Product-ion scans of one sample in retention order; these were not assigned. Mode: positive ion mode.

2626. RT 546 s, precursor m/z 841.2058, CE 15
DOMINANT at m/z 84.081 / 86.098 / 110.071 / 120.080 / 129.102 / 823.320 / 823.685 / 837.874 / 838.543.
MAJOR at m/z 676.479 / 778.095 / 796.053 / 818.927 / 830.204.

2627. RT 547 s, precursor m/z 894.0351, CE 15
DOMINANT at m/z 129.103 / 803.490 / 815.961 / 834.777 / 842.106 / 855.832 / 858.918 / 864.142 / 866.821 / 867.602 / 874.393 / 880.331 / 889.394 / 891.845.

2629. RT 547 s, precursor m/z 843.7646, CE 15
DOMINANT at m/z 86.097 / 120.080 / 136.075 / 625.627 / 797.565 / 798.402 / 799.727 / 804.424 / 820.536 / 820.950 / 822.178 / 827.120 / 835.870 / 839.238.

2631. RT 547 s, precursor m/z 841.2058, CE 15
DOMINANT at m/z 84.081 / 86.096 / 110.072 / 120.080 / 129.103 / 136.077 / 745.887 / 785.873 / 820.721 / 828.160 / 831.850 / 836.552.
MAJOR at m/z 819.008 / 838.102.

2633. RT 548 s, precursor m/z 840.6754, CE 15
DOMINANT at m/z 51.945 / 58.970 / 71.042 / 85.085 / 129.103 / 168.806 / 755.664 / 795.265 / 797.893 / 799.844 / 805.833 / 823.341 / 825.060 / 828.300.

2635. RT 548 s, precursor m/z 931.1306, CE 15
DOMINANT at m/z 86.097 / 129.103 / 644.067 / 854.966 / 879.318 / 889.150 / 900.622 / 903.225 / 909.108 / 918.299 / 919.139 / 920.490 / 926.962 / 927.253.

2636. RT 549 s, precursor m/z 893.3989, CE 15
DOMINANT at m/z 120.081 / 129.102 / 816.253 / 852.377 / 864.995 / 865.262 / 887.031 / 889.283 / 889.406 / 891.608.
MAJOR at m/z 199.182 / 808.105 / 842.037 / 851.321.

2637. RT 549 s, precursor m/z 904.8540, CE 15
DOMINANT at m/z 86.097 / 120.080 / 136.077 / 821.541 / 838.956 / 853.152 / 859.722 / 861.822 / 865.220 / 871.726 / 872.116 / 882.106 / 893.288 / 894.015.

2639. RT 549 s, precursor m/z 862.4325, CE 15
DOMINANT at m/z 86.097 / 756.225 / 778.484 / 817.342 / 817.912 / 840.090 / 858.107 / 860.100 / 860.477.
MAJOR at m/z 129.103 / 765.725 / 798.042 / 805.578 / 813.732.

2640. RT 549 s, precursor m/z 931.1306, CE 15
DOMINANT at m/z 120.081 / 829.988 / 836.444 / 845.248 / 858.712 / 882.647 / 892.538 / 895.596 / 909.729 / 921.300 / 923.179 / 925.938 / 926.761 / 929.570.

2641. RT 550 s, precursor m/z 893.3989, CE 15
DOMINANT at m/z 86.097 / 136.075 / 785.683 / 835.395 / 856.097 / 862.455 / 886.563 / 888.444 / 889.951.
MAJOR at m/z 84.082 / 717.932 / 782.452 / 827.430 / 878.966.

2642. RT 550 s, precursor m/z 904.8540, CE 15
DOMINANT at m/z 129.102 / 789.018 / 790.039 / 826.198 / 838.627 / 862.376 / 897.395 / 899.652.
MAJOR at m/z 159.091 / 807.891 / 830.425 / 835.301 / 841.053 / 887.031.

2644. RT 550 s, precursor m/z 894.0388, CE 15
DOMINANT at m/z 61.905 / 76.052 / 95.017 / 129.103 / 805.064 / 816.762 / 833.931 / 843.799 / 858.736 / 864.944 / 869.090 / 877.752 / 890.782 / 891.515.

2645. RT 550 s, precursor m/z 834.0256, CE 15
DOMINANT at m/z 136.074 / 726.698 / 779.743 / 803.272 / 827.214.
MAJOR at m/z 70.066 / 765.832 / 776.965 / 779.805 / 787.370 / 787.723 / 788.567 / 815.893 / 831.412.

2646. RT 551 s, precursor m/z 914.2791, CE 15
DOMINANT at m/z 870.789 / 888.449 / 890.065 / 914.288.
MAJOR at m/z 720.726 / 816.239 / 845.287 / 846.552 / 867.406 / 869.619 / 882.400 / 886.297 / 886.951 / 904.711.

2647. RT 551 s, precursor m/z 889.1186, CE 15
DOMINANT at m/z 86.096 / 120.081 / 129.104 / 136.077 / 691.917 / 787.204 / 824.108 / 851.573 / 856.610 / 862.235 / 871.675 / 874.420 / 883.686 / 886.641.

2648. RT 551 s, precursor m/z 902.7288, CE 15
DOMINANT at m/z 802.220 / 814.901 / 860.858 / 868.683 / 899.015.
MAJOR at m/z 694.080 / 702.285 / 788.580 / 841.009 / 876.746 / 879.954 / 891.672 / 892.238 / 899.134.

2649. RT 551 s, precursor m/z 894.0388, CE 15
DOMINANT at m/z 129.103 / 666.201 / 735.921 / 748.272 / 774.129 / 825.230 / 873.444 / 879.325 / 880.151 / 882.475 / 885.262 / 891.722 / 894.027 / 894.045.

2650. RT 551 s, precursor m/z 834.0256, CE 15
DOMINANT at m/z 110.073 / 120.080 / 129.102 / 136.075 / 163.200 / 643.940 / 764.059 / 774.966 / 781.238 / 782.550 / 805.845 / 817.572 / 826.604 / 832.133.

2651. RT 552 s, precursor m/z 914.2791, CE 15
DOMINANT at m/z 120.081 / 136.076 / 799.828 / 804.027 / 812.784 / 830.911 / 843.546 / 844.485 / 854.084 / 895.294 / 899.421 / 908.232 / 909.424 / 910.000.

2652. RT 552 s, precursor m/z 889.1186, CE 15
DOMINANT at m/z 86.097 / 120.080 / 137.086 / 784.347 / 790.888 / 801.297 / 817.349 / 845.979 / 851.855 / 858.804 / 871.087 / 871.612 / 880.656 / 880.971.

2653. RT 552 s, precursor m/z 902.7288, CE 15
DOMINANT at m/z 86.097 / 129.103 / 626.066 / 775.682 / 844.072 / 854.346 / 871.641 / 879.175 / 889.317.
MAJOR at m/z 648.970 / 871.559 / 885.522 / 890.610 / 891.536.

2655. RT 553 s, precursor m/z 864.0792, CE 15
DOMINANT at m/z 53.960 / 55.040 / 56.019 / 153.090 / 745.693 / 766.183 / 815.332 / 828.483 / 836.002 / 839.068 / 843.111 / 845.445 / 849.128 / 849.179.

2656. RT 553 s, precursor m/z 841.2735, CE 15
DOMINANT at m/z 84.081 / 86.096 / 120.082 / 129.104 / 754.385 / 767.406 / 778.106 / 782.511 / 807.767 / 816.433 / 835.977 / 839.279.
MAJOR at m/z 136.076 / 789.023.

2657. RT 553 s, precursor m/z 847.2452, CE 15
DOMINANT at m/z 120.081 / 129.101 / 741.055 / 742.288 / 760.858 / 790.117 / 797.244 / 812.942 / 813.934 / 825.633 / 830.570 / 831.996 / 836.369 / 845.133.

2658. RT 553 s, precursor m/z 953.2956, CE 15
DOMINANT at m/z 86.097 / 722.323 / 823.264 / 880.230 / 931.678 / 931.945 / 940.497 / 948.601.
MAJOR at m/z 875.261 / 903.955 / 905.080 / 915.777 / 941.931 / 953.297.

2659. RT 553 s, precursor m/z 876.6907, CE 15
DOMINANT at m/z 86.097 / 120.080 / 136.075 / 612.763 / 768.682 / 773.893 / 791.684 / 821.711 / 847.467 / 857.361 / 864.393 / 868.235 / 872.150 / 873.414.

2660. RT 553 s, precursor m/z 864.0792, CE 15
DOMINANT at m/z 759.399 / 762.181 / 766.411 / 777.771 / 783.638 / 815.188 / 823.430 / 831.121 / 848.607 / 856.405.
MAJOR at m/z 649.827 / 825.658 / 825.909 / 844.092.

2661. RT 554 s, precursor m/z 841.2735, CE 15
DOMINANT at m/z 86.097 / 129.102 / 661.912 / 693.091 / 770.426 / 774.621 / 791.890 / 807.105 / 810.941 / 812.711 / 817.870 / 821.290 / 824.411 / 831.356.

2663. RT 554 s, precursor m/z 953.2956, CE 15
DOMINANT at m/z 882.428 / 888.345 / 950.180.
MAJOR at m/z 86.096 / 129.104 / 826.852 / 873.740 / 903.494 / 919.020 / 932.768 / 939.881 / 943.764 / 949.727 / 951.018.

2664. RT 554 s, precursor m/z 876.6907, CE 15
DOMINANT at m/z 70.066 / 120.081 / 136.075 / 744.287 / 787.161 / 806.598 / 813.988 / 819.418 / 836.505 / 838.202 / 855.607 / 859.746 / 861.599 / 867.297.

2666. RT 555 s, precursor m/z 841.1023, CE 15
DOMINANT at m/z 52.083 / 53.037 / 54.052 / 84.080 / 97.910 / 103.077 / 742.301 / 771.821 / 788.174 / 789.642 / 792.220 / 823.636 / 834.509 / 837.427.

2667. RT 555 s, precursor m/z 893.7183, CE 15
DOMINANT at m/z 86.098 / 129.103 / 153.887 / 709.130 / 751.428 / 771.287 / 777.655 / 787.676 / 833.405 / 868.324 / 883.139 / 885.194 / 893.720.
MAJOR at m/z 691.702.

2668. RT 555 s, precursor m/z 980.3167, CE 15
DOMINANT at m/z 86.096 / 816.652 / 848.156 / 855.548 / 912.007 / 916.276 / 937.766 / 939.621 / 973.180 / 974.644 / 975.041 / 975.218 / 975.548 / 977.105.

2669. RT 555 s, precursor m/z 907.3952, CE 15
DOMINANT at m/z 809.554 / 813.641 / 813.696.
MAJOR at m/z 120.081 / 741.361 / 766.808 / 792.180 / 796.470 / 800.106 / 862.454 / 878.866 / 905.124 / 905.250 / 905.617.

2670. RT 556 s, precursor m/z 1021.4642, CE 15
DOMINANT at m/z 106.854 / 863.852 / 905.980 / 938.054 / 986.304 / 993.176 / 1008.804 / 1015.139 / 1018.783 / 1019.042 / 1019.433 / 1021.464.
MAJOR at m/z 1010.234 / 1017.765.

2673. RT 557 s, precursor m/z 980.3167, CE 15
DOMINANT at m/z 808.783 / 937.124 / 965.558 / 969.011 / 972.167 / 977.991.
MAJOR at m/z 787.119 / 860.467 / 870.124 / 875.420 / 875.991 / 904.735 / 945.241 / 960.913.

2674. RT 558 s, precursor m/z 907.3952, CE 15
DOMINANT at m/z 697.441 / 734.214 / 767.204 / 783.170 / 812.852 / 854.233 / 856.222 / 858.374 / 864.335 / 866.733 / 875.865 / 884.761 / 886.638 / 892.030.

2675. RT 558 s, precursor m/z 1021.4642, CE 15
DOMINANT at m/z 884.658 / 977.472 / 1000.646 / 1008.977 / 1014.397 / 1015.707 / 1017.465 / 1019.835 / 1021.464.
MAJOR at m/z 731.155 / 750.110 / 807.018 / 982.480 / 1017.652.

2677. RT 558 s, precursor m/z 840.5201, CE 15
DOMINANT at m/z 57.052 / 61.952 / 68.065 / 73.920 / 120.081 / 285.243 / 392.873 / 719.131 / 779.626 / 798.987 / 815.720 / 821.938 / 825.237 / 836.799.

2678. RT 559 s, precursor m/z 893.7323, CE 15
DOMINANT at m/z 120.081 / 129.103 / 136.077 / 717.939 / 787.132 / 862.809 / 870.798 / 877.874 / 880.461 / 882.967 / 890.614 / 891.625 / 891.672 / 891.833.

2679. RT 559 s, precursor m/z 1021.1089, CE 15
DOMINANT at m/z 752.124 / 788.171 / 843.994 / 912.316 / 935.626 / 942.963 / 959.592 / 983.106 / 997.506 / 1004.462 / 1017.805 / 1019.265.
MAJOR at m/z 654.666 / 999.192.

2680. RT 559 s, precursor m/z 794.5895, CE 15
DOMINANT at m/z 84.082 / 86.097 / 120.081 / 129.102 / 136.076 / 680.346 / 708.397 / 757.972 / 759.524 / 785.415 / 792.468 / 792.858.
MAJOR at m/z 654.370 / 750.626.

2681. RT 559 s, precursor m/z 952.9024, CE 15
DOMINANT at m/z 909.114 / 935.772 / 948.017 / 949.678 / 950.175 / 951.282.
MAJOR at m/z 86.097 / 887.381 / 917.467 / 921.102 / 933.434 / 942.959 / 945.397 / 951.233.

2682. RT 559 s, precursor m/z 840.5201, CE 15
DOMINANT at m/z 84.082 / 120.080 / 129.102 / 136.076 / 789.851 / 824.498 / 838.763.
MAJOR at m/z 747.382 / 811.049 / 812.161 / 815.366 / 816.965 / 826.201 / 832.278.

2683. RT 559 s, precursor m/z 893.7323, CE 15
DOMINANT at m/z 129.102 / 136.077 / 762.952 / 833.950 / 889.832 / 891.004 / 891.714.
MAJOR at m/z 659.210 / 812.554 / 853.682 / 857.866 / 883.900 / 886.372 / 886.840.

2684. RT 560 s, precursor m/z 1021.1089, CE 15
DOMINANT at m/z 789.375 / 797.222 / 917.247 / 927.281 / 961.676 / 993.300 / 996.645 / 1009.171 / 1013.974 / 1015.541 / 1017.827 / 1018.748 / 1019.169 / 1019.590.

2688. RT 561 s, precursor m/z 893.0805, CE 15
DOMINANT at m/z 52.012 / 69.992 / 78.933 / 265.183 / 810.905 / 825.765 / 831.878 / 851.656 / 873.735 / 881.109 / 887.094.
MAJOR at m/z 57.906 / 836.216 / 871.589.

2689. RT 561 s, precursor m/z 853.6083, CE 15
DOMINANT at m/z 83.105 / 120.081 / 129.102 / 661.109 / 715.290 / 718.796 / 738.377 / 760.280 / 774.405 / 801.694 / 825.962 / 835.847 / 846.382 / 849.754.

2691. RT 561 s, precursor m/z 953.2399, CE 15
DOMINANT at m/z 86.097 / 849.379 / 873.211 / 886.079 / 902.464 / 933.502 / 934.878 / 940.626 / 941.994 / 942.431 / 949.582 / 950.236 / 950.511 / 951.631.

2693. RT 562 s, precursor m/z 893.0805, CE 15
DOMINANT at m/z 120.081 / 717.935 / 734.421 / 775.966 / 782.233 / 854.217 / 868.134 / 876.082 / 884.599 / 890.594 / 890.702.
MAJOR at m/z 86.097 / 129.103 / 832.461.

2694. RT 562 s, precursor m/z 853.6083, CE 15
DOMINANT at m/z 86.097 / 129.102 / 727.896 / 731.003 / 746.985 / 773.184 / 781.891 / 789.426 / 809.326 / 809.794 / 822.195 / 822.437 / 838.978 / 845.433.

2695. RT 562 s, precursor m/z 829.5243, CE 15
DOMINANT at m/z 86.097 / 110.072 / 129.102 / 136.076 / 683.212 / 695.958 / 796.066 / 810.167 / 816.515 / 824.209.
MAJOR at m/z 769.748 / 805.414 / 825.017 / 826.795.

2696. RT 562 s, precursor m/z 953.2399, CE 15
DOMINANT at m/z 867.746 / 885.825 / 923.118 / 926.012 / 940.780 / 942.271 / 950.786 / 951.116.
MAJOR at m/z 769.965 / 918.562 / 920.932 / 923.390 / 948.115 / 950.626.

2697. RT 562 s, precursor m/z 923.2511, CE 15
DOMINANT at m/z 758.859 / 802.046 / 863.933 / 889.042 / 917.913.
MAJOR at m/z 771.764 / 815.946 / 821.634 / 823.636 / 835.925 / 881.484 / 913.948 / 915.342 / 917.344.

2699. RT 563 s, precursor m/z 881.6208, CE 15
DOMINANT at m/z 51.976 / 63.086 / 66.899 / 78.033 / 88.041 / 340.268 / 779.286 / 783.546 / 792.893 / 806.742 / 821.807 / 853.313 / 871.645.
MAJOR at m/z 739.855.

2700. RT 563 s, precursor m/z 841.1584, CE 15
DOMINANT at m/z 84.081 / 120.080 / 129.102 / 668.400 / 727.667 / 792.613 / 795.442 / 818.910 / 824.443 / 829.198 / 832.505 / 832.872 / 838.443 / 838.507.

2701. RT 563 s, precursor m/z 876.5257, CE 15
DOMINANT at m/z 76.892 / 95.935 / 120.081 / 769.245 / 770.603 / 804.946 / 820.456 / 821.609 / 828.044 / 839.439 / 842.824 / 846.173 / 869.470 / 871.479.

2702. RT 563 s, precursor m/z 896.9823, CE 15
DOMINANT at m/z 129.103 / 694.652 / 762.614 / 764.703 / 849.340 / 852.699 / 857.472 / 874.128 / 876.977 / 883.329 / 888.757.
MAJOR at m/z 136.076 / 793.776 / 855.422.

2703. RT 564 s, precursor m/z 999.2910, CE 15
DOMINANT at m/z 843.781 / 909.230 / 925.694 / 957.922 / 995.986.
MAJOR at m/z 824.430 / 826.274 / 830.671 / 867.177 / 870.609 / 962.110 / 964.485 / 981.229 / 995.944.

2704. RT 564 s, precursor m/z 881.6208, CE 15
DOMINANT at m/z 653.097 / 736.436 / 752.675 / 780.729 / 805.813 / 836.609 / 854.025 / 856.503 / 856.908 / 857.211 / 860.684 / 864.434 / 867.531 / 873.470.

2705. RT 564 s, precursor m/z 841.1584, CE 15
DOMINANT at m/z 136.075 / 752.318 / 771.468 / 810.997 / 812.941 / 827.287 / 829.056 / 830.140 / 833.142 / 837.649 / 838.475 / 839.175 / 839.380 / 839.435.

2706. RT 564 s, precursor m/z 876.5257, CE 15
DOMINANT at m/z 129.104 / 764.383 / 791.013 / 844.034 / 846.427 / 861.064 / 861.421 / 869.038.
MAJOR at m/z 643.962 / 819.012 / 819.309 / 834.430 / 843.864 / 857.339.

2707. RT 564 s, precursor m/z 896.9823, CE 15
DOMINANT at m/z 84.081 / 653.895 / 675.576 / 763.978 / 766.524 / 790.523 / 812.068 / 813.962 / 850.173 / 859.582 / 872.685 / 877.692 / 884.544 / 894.260.

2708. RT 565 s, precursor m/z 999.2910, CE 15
DOMINANT at m/z 829.160 / 882.978 / 911.483 / 913.228 / 940.311 / 962.442 / 986.461 / 986.479 / 992.356 / 993.808 / 996.395.
MAJOR at m/z 889.745 / 978.600 / 992.062.

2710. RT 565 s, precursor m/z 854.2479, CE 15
DOMINANT at m/z 52.907 / 72.912 / 75.942 / 91.999 / 100.940 / 127.916 / 163.917 / 781.463 / 785.213 / 800.790 / 803.378 / 805.863 / 836.371 / 841.902.

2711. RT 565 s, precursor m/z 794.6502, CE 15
DOMINANT at m/z 86.097 / 120.081 / 129.101 / 693.054 / 708.478 / 716.948 / 741.379 / 756.404 / 774.879 / 781.775.
MAJOR at m/z 688.074 / 755.500 / 777.000 / 778.800.

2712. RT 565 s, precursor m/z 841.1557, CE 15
DOMINANT at m/z 84.081 / 86.098 / 120.081 / 129.104 / 737.199 / 764.321 / 774.906 / 796.322 / 809.821 / 810.039 / 811.006 / 813.488 / 836.312 / 839.116.

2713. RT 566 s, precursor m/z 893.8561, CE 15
DOMINANT at m/z 86.097 / 129.101 / 271.954 / 702.840 / 823.926 / 829.468 / 832.743 / 853.326 / 863.019 / 863.962 / 886.355 / 891.585 / 891.715 / 892.196.

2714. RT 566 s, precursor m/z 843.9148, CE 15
DOMINANT at m/z 120.081 / 136.077 / 596.360 / 680.709 / 706.698 / 732.391 / 733.296 / 783.410 / 800.422 / 807.193 / 817.542 / 829.185 / 837.351 / 840.460.

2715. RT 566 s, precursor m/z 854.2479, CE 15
DOMINANT at m/z 136.075 / 738.319 / 769.381 / 794.069 / 796.185 / 798.458 / 840.972.
MAJOR at m/z 110.072 / 645.644 / 807.472 / 825.645 / 828.215 / 834.004 / 851.114.

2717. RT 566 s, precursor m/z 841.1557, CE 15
DOMINANT at m/z 84.082 / 120.081 / 129.104 / 140.910 / 666.291 / 786.769 / 789.952 / 798.654 / 808.624 / 815.060 / 824.983 / 838.794 / 839.507.
MAJOR at m/z 837.982.

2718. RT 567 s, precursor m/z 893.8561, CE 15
DOMINANT at m/z 70.065 / 129.102 / 570.899 / 803.855 / 804.934 / 824.999 / 833.898 / 842.850 / 859.721 / 890.596 / 891.866.
MAJOR at m/z 729.732 / 806.398 / 888.315.

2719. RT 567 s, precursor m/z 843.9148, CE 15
DOMINANT at m/z 750.644 / 781.646 / 788.543 / 805.252 / 815.815 / 829.546 / 836.205 / 839.712 / 841.571.
MAJOR at m/z 70.066 / 120.082 / 658.553 / 686.717 / 751.648.

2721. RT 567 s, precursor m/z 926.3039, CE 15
DOMINANT at m/z 51.055 / 58.900 / 64.044 / 72.911 / 117.085 / 761.823 / 787.233 / 806.914 / 841.994 / 847.568 / 849.923 / 882.167 / 902.190 / 913.007.

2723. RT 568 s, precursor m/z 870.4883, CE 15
DOMINANT at m/z 86.097 / 120.081 / 662.361 / 732.838 / 741.383 / 761.491 / 810.761 / 816.274 / 835.245 / 841.186 / 843.215 / 858.445 / 860.131 / 863.912.

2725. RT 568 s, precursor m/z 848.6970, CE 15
DOMINANT at m/z 84.080 / 86.097 / 108.921 / 129.102 / 703.998 / 722.674 / 733.349 / 733.823 / 776.260 / 814.180 / 827.493 / 834.114 / 837.033 / 845.635.

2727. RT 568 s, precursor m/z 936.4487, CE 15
DOMINANT at m/z 748.316 / 767.821 / 778.942 / 825.689 / 838.344 / 858.920 / 860.073 / 865.668 / 901.847 / 913.651 / 915.915 / 923.294 / 924.926 / 932.732.

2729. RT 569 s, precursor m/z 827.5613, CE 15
DOMINANT at m/z 86.097 / 120.082 / 129.102 / 136.076 / 608.657 / 668.949 / 687.800 / 687.869 / 746.734 / 752.885 / 759.760 / 794.886 / 804.642 / 822.428.

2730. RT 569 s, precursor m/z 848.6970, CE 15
DOMINANT at m/z 84.081 / 86.097 / 120.080 / 679.128 / 705.822 / 721.298 / 741.562 / 771.114 / 793.718 / 795.042 / 807.529 / 815.493 / 838.639 / 843.477.

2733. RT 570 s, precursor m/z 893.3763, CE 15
DOMINANT at m/z 84.081 / 86.097 / 120.081 / 129.102 / 660.922 / 723.423 / 821.143 / 842.295 / 861.204 / 863.865 / 869.137 / 880.212 / 890.515 / 891.789.

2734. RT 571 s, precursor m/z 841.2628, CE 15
DOMINANT at m/z 84.081 / 120.081 / 129.103 / 757.029 / 790.145 / 794.811 / 798.413 / 805.745 / 823.349 / 823.871 / 824.496 / 830.677 / 832.966.
MAJOR at m/z 826.531.

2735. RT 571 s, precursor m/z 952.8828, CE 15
DOMINANT at m/z 129.103 / 812.956 / 933.703 / 936.527.
MAJOR at m/z 120.080 / 887.706 / 891.345 / 897.572 / 901.291 / 911.464 / 923.338 / 933.956 / 940.784 / 950.880.

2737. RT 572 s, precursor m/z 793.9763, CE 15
DOMINANT at m/z 84.081 / 86.097 / 129.103 / 598.440 / 687.229 / 749.595 / 759.733 / 761.392 / 790.737.
MAJOR at m/z 120.081 / 136.077 / 628.367 / 756.220 / 792.472.

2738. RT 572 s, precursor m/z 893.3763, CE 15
DOMINANT at m/z 129.104 / 756.092 / 780.458 / 780.728 / 860.455 / 876.116 / 885.547 / 890.221.
MAJOR at m/z 86.096 / 729.872 / 805.578 / 843.730 / 858.785 / 874.672.

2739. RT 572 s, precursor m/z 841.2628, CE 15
DOMINANT at m/z 84.081 / 120.081 / 742.120 / 772.629 / 790.446 / 806.987 / 812.211 / 816.077 / 829.782 / 834.597 / 838.499.
MAJOR at m/z 698.091 / 794.747 / 807.242.

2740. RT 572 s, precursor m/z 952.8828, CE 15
DOMINANT at m/z 765.505 / 810.469 / 833.855 / 871.630 / 877.376 / 900.565 / 906.543 / 917.682 / 918.951 / 933.289 / 941.956 / 948.136 / 950.272 / 951.049.

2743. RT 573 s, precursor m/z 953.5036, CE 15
DOMINANT at m/z 831.130 / 838.931 / 883.993 / 885.604 / 896.179 / 908.586 / 909.457 / 914.582 / 918.090 / 920.558 / 926.981 / 934.950 / 938.896 / 946.440.

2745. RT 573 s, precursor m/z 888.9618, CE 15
DOMINANT at m/z 129.104 / 150.928 / 788.066 / 791.421 / 834.588 / 843.265 / 860.148 / 883.836 / 886.458.
MAJOR at m/z 84.081 / 802.606 / 809.255 / 857.586 / 874.149.

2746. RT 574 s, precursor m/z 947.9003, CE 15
DOMINANT at m/z 824.991 / 850.461 / 862.760 / 919.669 / 923.057 / 934.255.
MAJOR at m/z 832.441 / 861.336 / 880.551 / 937.010 / 937.802 / 941.540 / 944.610 / 946.132.

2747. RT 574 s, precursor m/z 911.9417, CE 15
DOMINANT at m/z 772.794 / 775.866 / 803.344 / 824.629 / 829.094 / 832.124 / 853.250 / 866.070 / 866.505 / 866.758 / 871.230 / 900.909 / 901.317 / 909.252.

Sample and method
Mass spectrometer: Waters SYNAPT G2-S
